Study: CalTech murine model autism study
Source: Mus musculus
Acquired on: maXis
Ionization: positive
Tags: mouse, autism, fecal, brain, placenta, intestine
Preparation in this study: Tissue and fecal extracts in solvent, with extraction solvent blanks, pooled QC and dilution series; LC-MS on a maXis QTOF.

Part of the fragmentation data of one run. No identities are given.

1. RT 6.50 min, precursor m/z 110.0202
87.0044:100 78.0016:83 98.0152:83 99.0111:47 88.0200:35 107.0177:33 95.0122:26

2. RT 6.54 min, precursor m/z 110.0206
87.0056:100 78.0001:43 106.0083:39 98.0167:26 97.0065:23

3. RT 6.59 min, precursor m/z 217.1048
217.1053:100 113.0301:15 135.0029:14 141.9956:12 193.0992:12 143.9560:10 163.1500:9 169.0199:8 149.0140:8 175.0358:8

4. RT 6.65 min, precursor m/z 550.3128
550.3103:100 184.0729:30 526.9938:24 454.5198:16 231.0445:16 478.3296:16 337.1578:15 465.0490:15 123.0549:15 438.1317:14

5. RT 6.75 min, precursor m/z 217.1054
217.1033:100 133.9272:16 140.0084:16 174.9913:16 174.9592:14 116.9913:13 198.1592:13 178.0743:11 179.0332:11 185.0464:10

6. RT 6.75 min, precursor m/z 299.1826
299.1837:100 203.9221:18 195.0266:16 240.0014:15 151.9738:14 239.1318:14 130.0491:12 247.0335:12 203.9506:11 204.0049:11

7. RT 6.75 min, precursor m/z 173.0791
173.0796:100 132.0047:24 103.0513:21 151.0205:21 131.9325:16 98.9873:14 126.9970:14 149.9626:13 95.0851:12 140.9517:11

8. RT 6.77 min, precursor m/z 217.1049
217.1040:100 98.9775:23 97.9896:18 173.9815:17 192.9976:17 214.0412:16 112.8534:15 190.0214:14 119.0500:13 185.0102:13

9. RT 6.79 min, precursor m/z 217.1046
217.1047:100 181.1630:13 206.9461:12 184.0705:12 170.0486:11 203.9475:11 133.9691:11 165.0072:11 193.9909:11 140.9934:10

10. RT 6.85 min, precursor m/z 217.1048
217.1043:100 158.0132:35 162.9734:15 213.0939:15 165.0593:13 165.0907:13 156.0503:12 84.9577:11 150.9684:10 156.9431:10

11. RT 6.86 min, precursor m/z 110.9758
87.0049:100 99.0168:68 77.9987:44 96.0097:28 108.0139:28 110.9732:24 88.0246:20 99.9439:20

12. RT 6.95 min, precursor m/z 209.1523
209.1515:100 143.9961:24 177.0708:12 149.0633:12 150.0237:11 207.0765:11 150.0709:10 175.0939:10 194.1282:10 201.0287:10

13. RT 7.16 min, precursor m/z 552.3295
184.0719:100 552.3333:78 534.3159:47 527.9930:24 537.0025:24 519.3119:23 421.7974:19 518.3185:17 413.4808:17 118.9206:16

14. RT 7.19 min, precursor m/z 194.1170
194.1150:100 135.0417:47 170.0702:19 135.0074:18 162.1949:17 147.0846:14 149.0848:12 146.9961:12 162.0100:11 147.1149:10

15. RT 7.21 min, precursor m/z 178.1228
178.1244:100 119.0481:13 161.1007:11 167.0328:11 148.0684:10 105.0714:9 143.0815:9 143.0115:9 146.9934:7 101.0947:6

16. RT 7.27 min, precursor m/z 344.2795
344.2787:100 85.0311:26 285.2068:20 284.9087:16 287.9735:15 184.0708:15 184.0277:13 325.2556:13 163.0800:13 320.9770:13

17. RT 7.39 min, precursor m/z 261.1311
261.1291:100 195.0215:24 164.0253:10 154.9464:9 229.1311:9 246.9137:8 205.9585:8 140.9884:8 229.0985:8 230.9984:7

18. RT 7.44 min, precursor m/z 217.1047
217.1016:100 185.0760:24 158.0098:23 194.9831:14 188.0109:11 184.0166:10 134.9636:10 185.0154:9 197.0098:9 170.9866:9

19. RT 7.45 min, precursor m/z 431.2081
133.0658:100 297.1371:21 369.0528:15 298.1367:14 216.1274:11 291.0899:10 237.0005:9 279.1204:9 291.0632:9 406.4994:9

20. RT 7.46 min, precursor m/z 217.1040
217.1051:100 194.9844:12 151.9369:9 98.9749:8 195.0176:7 206.0003:6 206.1288:6 177.9810:6 155.0751:6 201.1133:6

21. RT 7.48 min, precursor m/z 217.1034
217.1043:100 153.0175:18 170.9867:14 163.0674:13 148.0642:13 214.1038:11 86.0952:10 135.9322:9 174.9849:9 176.9868:9

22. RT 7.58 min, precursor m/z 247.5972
236.0876:100 245.0926:66 178.0562:47 135.0815:33 227.0833:24 169.0557:14 160.0436:10 128.9903:9 132.0304:8 114.0300:8

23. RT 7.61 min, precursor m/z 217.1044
217.1038:100 133.9292:18 135.9251:17 140.0039:16 186.0635:15 205.0285:13 211.9967:13 98.9757:13 171.0330:13 193.8031:13

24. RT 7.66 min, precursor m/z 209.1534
209.1535:100 194.1259:28 143.9983:21 117.0617:16 185.1187:15 207.0730:13 98.9777:11 125.9753:11 156.9406:10 151.0699:9

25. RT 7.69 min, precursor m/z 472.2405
184.0726:100 472.2395:73 463.2340:70 308.0902:38 463.7277:26 162.0211:14 470.1861:14 179.0504:13 469.3168:12 461.1808:12

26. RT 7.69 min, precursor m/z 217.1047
217.1045:100 159.0084:13 145.0667:11 125.0924:11 158.0172:10 178.1093:10 196.1006:10 202.8662:10 190.9979:9 157.0953:8

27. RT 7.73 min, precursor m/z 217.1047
217.1025:100 176.0344:16 92.0958:14 151.9448:14 176.9803:14 133.9250:11 170.0189:10 177.9580:10 186.0775:9 129.9416:8

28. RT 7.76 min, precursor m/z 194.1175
194.1149:100 135.0458:22 177.0310:10 184.0192:10 80.9460:10 168.9455:9 182.9029:9 157.0089:8 90.9457:7 83.0226:7

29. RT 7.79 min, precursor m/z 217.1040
217.1028:100 179.9157:13 131.0705:13 165.0048:12 151.9406:12 135.9631:11 174.8992:10 166.9740:10 195.0208:10 156.9950:9

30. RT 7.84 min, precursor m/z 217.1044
217.1062:100 139.9993:15 133.9327:14 130.9996:11 177.0191:11 157.0101:10 155.0030:8 141.0012:8 195.0759:7 176.9759:7

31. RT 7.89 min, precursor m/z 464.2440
464.2408:100 184.0763:43 399.7255:17 455.2249:13 348.2112:12 296.9658:12 181.0243:11 461.3249:10 400.7321:10 462.4491:9

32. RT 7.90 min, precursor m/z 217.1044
217.1044:100 163.0033:14 156.8948:11 156.0928:9 77.0137:9 151.9373:8 133.9699:7 162.0053:7 169.0948:7 196.9885:7

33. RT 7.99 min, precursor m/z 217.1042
217.1048:100 174.9540:14 158.8002:13 192.9859:12 201.0755:11 159.0116:10 186.0337:10 151.9434:8 154.9035:6 136.9343:6

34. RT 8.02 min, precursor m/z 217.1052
217.1050:100 174.9643:13 201.0973:12 170.9870:10 194.1096:10 104.0210:9 191.0238:9 184.9789:8 133.9572:7 94.8995:6

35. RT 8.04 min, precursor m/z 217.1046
217.1033:100 194.9905:19 156.8863:19 184.0080:15 155.9771:14 183.0950:13 182.0550:12 100.1172:12 150.9689:11 193.1116:11

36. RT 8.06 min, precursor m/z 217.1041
217.1062:100 151.9353:16 174.9468:11 174.9753:11 167.9950:11 117.0703:10 136.9668:10 124.9864:8 156.8874:7 159.0148:7

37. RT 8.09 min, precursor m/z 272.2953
272.2945:100 136.9345:11 246.9942:6 269.0074:5 254.2801:5 244.9121:4 241.1346:4 259.1700:4 241.0549:4 140.9216:3

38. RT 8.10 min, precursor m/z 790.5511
605.5486:100 184.0739:80 649.5199:54 790.5515:52 650.5150:47 606.5563:39 603.5343:35 787.6725:27 185.0784:21 265.2524:18

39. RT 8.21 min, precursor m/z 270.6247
136.9344:100 192.9598:56 172.9538:43 118.9187:31 211.0682:24 249.9621:22 265.8872:20 210.0906:19 176.9178:19 154.9452:18

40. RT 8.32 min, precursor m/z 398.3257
398.3292:100 85.0288:24 184.0709:13 380.3257:7 391.1740:7 388.7557:7 379.3215:6 371.2610:6 380.7442:5 85.0671:5

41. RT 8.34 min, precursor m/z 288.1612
184.0719:100 277.1536:94 240.1014:75 162.9499:49 208.0169:30 286.3116:25 267.8815:24 265.1323:23 149.9478:22 255.1359:21

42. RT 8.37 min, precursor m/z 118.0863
118.0854:100 80.0071:11

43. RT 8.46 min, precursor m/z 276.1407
239.2396:100 256.0043:69 104.1064:60 274.2791:59 118.9196:55 273.9844:52 158.0374:48 136.9363:47 149.0181:43 234.9411:40

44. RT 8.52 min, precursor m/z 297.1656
240.1040:100 275.1378:85 86.0957:74 239.2366:74 295.1435:69 184.0696:60 85.1016:58 267.2189:52 162.9523:51 252.9587:50

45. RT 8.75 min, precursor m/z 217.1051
217.1059:100 174.9560:19 98.9774:11 186.0134:9 116.9900:8 189.0379:8 191.0628:7 133.9320:7 151.9410:6 174.9900:6

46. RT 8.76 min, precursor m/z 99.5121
96.0082:100 97.0076:95 79.0009:44 74.9381:14

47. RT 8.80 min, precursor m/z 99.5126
97.0068:100 97.9962:90 88.9525:77 88.0247:59

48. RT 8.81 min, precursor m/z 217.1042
217.1065:100 133.9341:11 174.9595:10 176.0296:9 115.0490:8 194.1099:7 145.1077:7 133.0757:6 192.0060:6 150.9715:4

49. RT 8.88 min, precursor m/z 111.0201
97.0101:100 88.0029:80 109.0182:75 106.0142:67 100.0136:62 87.0046:60 78.0003:31 99.0147:30 78.9998:29 97.9392:21

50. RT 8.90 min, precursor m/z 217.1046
217.1063:100 174.8993:13 205.1054:13 169.9492:12 193.0423:12 134.9621:11 174.0887:11 181.0207:10 176.1081:9 191.9884:9

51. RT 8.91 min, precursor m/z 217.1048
217.1031:100 133.9328:13 194.9937:11 176.9563:9 210.9203:7 150.9702:7 151.9407:6 174.9551:4

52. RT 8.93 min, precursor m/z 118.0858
118.0862:100 98.9759:7

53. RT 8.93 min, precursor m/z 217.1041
217.1048:100 135.9282:17 153.9322:10 164.0975:10 174.9750:9 170.9847:9 98.9740:8 193.9928:8 133.9651:7 144.9955:7

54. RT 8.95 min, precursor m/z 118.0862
118.0884:100 76.9305:10 87.0433:9 98.9895:7 104.9397:5

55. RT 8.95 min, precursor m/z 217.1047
217.1068:100 153.9332:15 151.9432:12 174.9121:10 168.9811:9 204.9842:8 215.1283:8 81.0331:7 84.9588:7 133.9314:7

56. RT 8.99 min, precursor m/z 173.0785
173.0777:100 140.9487:17 169.9515:15 130.0636:12 137.9659:11 149.9590:10 132.9586:9 131.9288:8 146.9348:8 116.9858:7

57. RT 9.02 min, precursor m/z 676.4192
184.0731:100 676.4161:64 185.0750:9 674.3647:6 124.9980:5 658.4102:3

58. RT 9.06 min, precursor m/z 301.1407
301.1436:100 118.9202:19 270.1494:17 136.9296:15 261.1557:12 228.9777:11 258.2811:9 205.9940:9 218.8506:9 282.2809:9

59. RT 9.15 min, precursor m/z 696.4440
184.0733:100 437.3282:25 696.4402:19 632.3867:17 694.4376:8 438.3307:7 694.3938:6 633.4210:4 633.3860:4 693.4510:4

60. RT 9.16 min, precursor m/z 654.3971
477.3592:100 618.3726:42 478.3623:26 184.0724:23 619.3788:21 341.3075:15 652.4180:14 137.0578:11 620.3774:7 651.4060:5

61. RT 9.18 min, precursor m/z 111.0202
88.0033:100 87.0040:86 97.0106:63 100.0146:38 99.0145:34 109.0203:30 78.9989:17 103.9551:12 106.0091:11 107.0130:11

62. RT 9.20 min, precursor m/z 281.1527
136.9302:100 154.9401:84 228.9808:37 279.1511:26 270.1409:26 176.9629:22 259.8936:19 266.2584:18 247.0056:16 149.0224:16

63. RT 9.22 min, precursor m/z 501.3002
461.2647:100 341.3040:32 195.0039:25 501.2936:21 462.2798:19 443.2558:19 477.2238:13 184.0741:11 185.1395:11 485.3444:10

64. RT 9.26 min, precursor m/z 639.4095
639.4083:100 184.0709:33 606.2793:9 524.3699:9 495.4151:7 579.2902:7 341.3026:6 339.3016:5 636.3848:5 110.0610:5

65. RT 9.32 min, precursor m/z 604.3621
604.3615:100 463.3405:79 341.3050:29 225.1138:22 464.3449:20 184.0747:14 109.0651:13 151.0771:10 342.3073:7 465.3461:7

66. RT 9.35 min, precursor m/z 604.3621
341.3055:100 342.3087:34 463.3405:28 604.3603:27 184.0726:25 583.3219:20 155.0124:12 464.3463:8 584.3208:5 261.0380:4

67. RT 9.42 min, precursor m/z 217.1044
217.1064:100 133.9311:19 174.9537:12 135.9242:11 151.9376:10 160.0935:9 193.9769:7 177.1389:7 172.0815:6 185.9921:4

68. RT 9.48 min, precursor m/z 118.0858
118.0856:100 76.9365:7

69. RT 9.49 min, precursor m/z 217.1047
217.1057:100 151.9398:14 133.9327:12 132.9632:8 134.1414:7 204.0914:6 81.0677:4 133.9679:4 192.9041:4 139.9998:4

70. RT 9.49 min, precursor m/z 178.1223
178.1246:100 119.0265:13 135.9262:11 120.0515:8 120.0852:8 159.0787:8

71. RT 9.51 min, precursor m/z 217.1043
217.1049:100 133.9312:13 176.9488:10 194.9738:7 168.9623:5 151.9411:5 139.8902:5 158.0024:5 159.9575:4 170.9831:4

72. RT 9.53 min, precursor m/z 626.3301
441.3225:100 626.3361:59 341.3006:55 184.0720:50 623.3212:40 442.3247:34 624.3682:26 489.3501:17 624.3010:16 623.3904:15

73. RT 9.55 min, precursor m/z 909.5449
283.0198:100 909.5462:75 184.0728:70 627.5327:25 628.5373:22 650.5206:19 907.5638:16 906.5264:12 185.0750:11 267.2757:9

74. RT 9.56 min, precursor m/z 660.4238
184.0735:100 660.4233:57 185.0786:4 124.9991:3

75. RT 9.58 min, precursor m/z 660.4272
184.0736:100 660.4247:52 185.0773:5 658.4021:4

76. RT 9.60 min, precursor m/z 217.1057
217.1045:100 151.9442:16 196.0072:16 135.0427:15 143.0030:11 128.9223:9 135.9253:9 115.0733:8 151.1479:8 133.9289:8

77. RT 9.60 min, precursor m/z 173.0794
173.0786:100 132.1045:16 145.1034:13 130.9382:12 116.9286:9 130.9633:9 149.9409:8 114.0248:7 153.9570:7

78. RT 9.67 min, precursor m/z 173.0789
173.0806:100 133.9316:23 154.9684:12 137.9639:10 165.9279:8 155.9798:7 160.8656:5

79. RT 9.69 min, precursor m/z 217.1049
217.1044:100 205.9689:8 214.9942:7 130.8818:6 151.9396:6 174.9711:6 176.1465:6 176.9451:5

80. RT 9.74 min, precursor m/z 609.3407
609.3435:100 467.3789:27 425.3211:12 184.0738:11 467.2259:10 468.3819:9 444.3367:7 341.3073:7 449.3503:6 337.2133:5

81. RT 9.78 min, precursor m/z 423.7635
423.7682:100 387.2048:25 369.1929:21 362.2571:13 125.0015:12 181.0241:9 229.0728:8 422.2047:8 247.0942:8 370.1895:8

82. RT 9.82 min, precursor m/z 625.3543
439.3434:100 184.0732:94 622.4085:38 440.3464:20 623.4176:12 99.0431:9 625.3605:7 395.3189:7 173.0806:6 606.3350:6

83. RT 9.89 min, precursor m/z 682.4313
477.3579:100 618.3792:56 184.0722:42 478.3609:41 619.3748:24 479.3693:10 679.4825:10 137.0596:9 341.3065:9 185.0777:8

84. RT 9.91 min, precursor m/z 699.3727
184.0733:100 439.3440:49 440.3433:10 124.9999:7 185.0805:4

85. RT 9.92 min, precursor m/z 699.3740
184.0732:100 439.3412:78 440.3460:20 185.0796:4 515.3775:4 395.3127:4 125.0001:4 639.3747:3 441.3517:3

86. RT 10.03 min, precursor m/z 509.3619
509.3623:100 369.3488:12 265.0584:9 341.3016:9 129.0916:9 460.1840:9 135.0822:9 242.8689:9 253.2082:9 220.9761:8

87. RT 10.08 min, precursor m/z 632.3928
632.3911:100 491.3738:90 492.3820:23 169.0848:14 493.3778:10 310.3120:8 184.0745:7 491.3175:7 341.3038:7 109.0622:6

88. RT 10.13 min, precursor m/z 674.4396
184.0733:100 674.4396:50 125.0013:7 185.0754:5 491.3732:4

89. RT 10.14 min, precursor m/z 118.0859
118.0853:100 76.9325:17

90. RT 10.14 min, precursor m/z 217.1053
217.1033:100 133.9689:7 133.9265:6 176.9532:6 200.0912:4

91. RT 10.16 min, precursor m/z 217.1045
217.1052:100 133.9283:9 153.9292:6 98.9761:5 135.9247:5 174.9555:4 193.9701:4 110.0947:4 134.9364:4 199.1204:3

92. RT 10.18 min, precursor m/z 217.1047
217.1046:100 133.9297:17 174.9609:9 176.9486:8 215.1272:5 181.0038:5 198.1484:3

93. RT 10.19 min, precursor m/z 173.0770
173.0801:100 168.9773:9 116.9724:9 133.0753:6 133.9275:6 167.9700:6 166.1708:5 149.9286:4

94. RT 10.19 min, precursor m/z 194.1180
194.1194:100 135.0447:19 151.8472:9 130.0010:8 152.1195:8 133.0869:6 153.0216:5

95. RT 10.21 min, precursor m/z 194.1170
194.1199:100 135.0395:28 166.1025:10 123.0906:9 135.0824:9 179.9889:5 170.0138:5

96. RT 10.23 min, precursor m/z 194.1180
194.1207:100 135.0423:48 170.9671:18 135.1093:12 155.9811:12 152.0767:11 161.9745:10 107.0511:8

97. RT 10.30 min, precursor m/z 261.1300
261.1304:100 211.1428:11 243.0531:10 161.0975:10 164.1099:10 125.0673:8 93.0708:7 189.9782:6 259.2616:6 220.1118:4

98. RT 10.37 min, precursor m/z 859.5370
184.0743:100 599.5059:26 856.5596:15 857.5828:10 603.5380:10 601.5197:9 855.5563:9 185.0763:9 600.5151:9 283.0201:8

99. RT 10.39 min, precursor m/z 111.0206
97.0091:100 88.0040:86 89.0034:82 109.0194:72 77.9991:32 100.0087:19 78.9981:17 83.9949:17 106.0126:15 101.0102:14

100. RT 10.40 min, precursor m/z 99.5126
88.0038:100 89.0039:49 78.9985:42 97.0086:38 98.0070:38

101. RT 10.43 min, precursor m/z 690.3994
184.0735:100 505.3923:84 165.0901:37 506.3954:31 341.3047:25 85.0275:13 342.3032:13 688.3545:12 504.3735:10 549.4790:10

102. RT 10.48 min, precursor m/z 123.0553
123.0548:100 79.0427:2

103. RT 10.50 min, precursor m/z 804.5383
184.0732:100 804.5396:25 146.9806:6 802.5293:6 185.0759:5 801.6934:3

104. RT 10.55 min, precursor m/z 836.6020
184.0740:100 836.6029:43 577.5181:6 651.5353:5 185.0784:5 125.0000:4 834.5465:3

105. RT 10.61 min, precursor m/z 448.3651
448.3625:100 171.1353:29 168.9993:11 371.2502:9 437.7629:9 397.2385:8 437.2517:8 439.2102:8 215.0023:8 140.0270:8

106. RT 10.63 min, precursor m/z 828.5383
184.0739:100 828.5365:38 185.0760:5 826.5163:5

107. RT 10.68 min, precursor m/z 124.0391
124.0396:100 80.0496:3

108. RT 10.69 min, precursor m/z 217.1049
217.1049:100 133.9239:19 174.0831:6 135.9018:6 175.9863:6 174.9606:5 126.9687:5

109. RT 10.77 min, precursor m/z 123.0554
123.0551:100 80.0484:4

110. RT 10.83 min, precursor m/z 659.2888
659.2911:100 477.3491:8 341.3076:7 267.2744:7 423.1597:6 184.0716:6 476.7493:5 649.3375:5 163.0607:5 657.3970:5

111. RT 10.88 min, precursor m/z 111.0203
88.0054:100 97.0122:42 100.0121:35 97.9972:16 111.0198:14 78.9991:12 98.9391:10 98.9598:8 106.0145:5

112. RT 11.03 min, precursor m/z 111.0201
88.0037:100 97.0101:81 106.0136:30 91.0085:26 109.0175:25 97.1220:18 98.0076:18 83.9958:15 97.9936:15 111.0192:14

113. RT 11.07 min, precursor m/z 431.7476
184.0707:100 125.0005:80 150.9821:66 415.2495:62 189.0078:61 159.0069:52 163.0131:52 168.9995:52 253.0531:49 95.0871:48

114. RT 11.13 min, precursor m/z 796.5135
184.0729:100 792.5770:36 794.5775:20 794.5117:18 796.5165:18 793.5514:16 185.0784:13 778.5106:12 651.5316:8 655.4995:8

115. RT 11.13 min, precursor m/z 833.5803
184.0732:100 829.5531:46 830.5541:44 646.4869:17 831.5564:16 770.4866:14 146.9825:13 833.5695:8 647.4897:8 771.4741:8

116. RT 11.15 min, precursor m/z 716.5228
575.5018:100 184.0729:83 716.5278:53 576.5072:28 577.5200:9 97.1014:6 579.5452:6 308.1357:6 177.1170:5 714.5168:5

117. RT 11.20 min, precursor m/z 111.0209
97.0105:100 88.0040:53 106.0142:51 88.0246:26 83.0011:21 95.0730:19 89.0037:15 79.0014:14 91.0064:14 100.0108:14

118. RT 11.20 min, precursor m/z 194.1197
135.0439:100 130.0942:52 133.0876:40 133.9801:36 136.0477:29
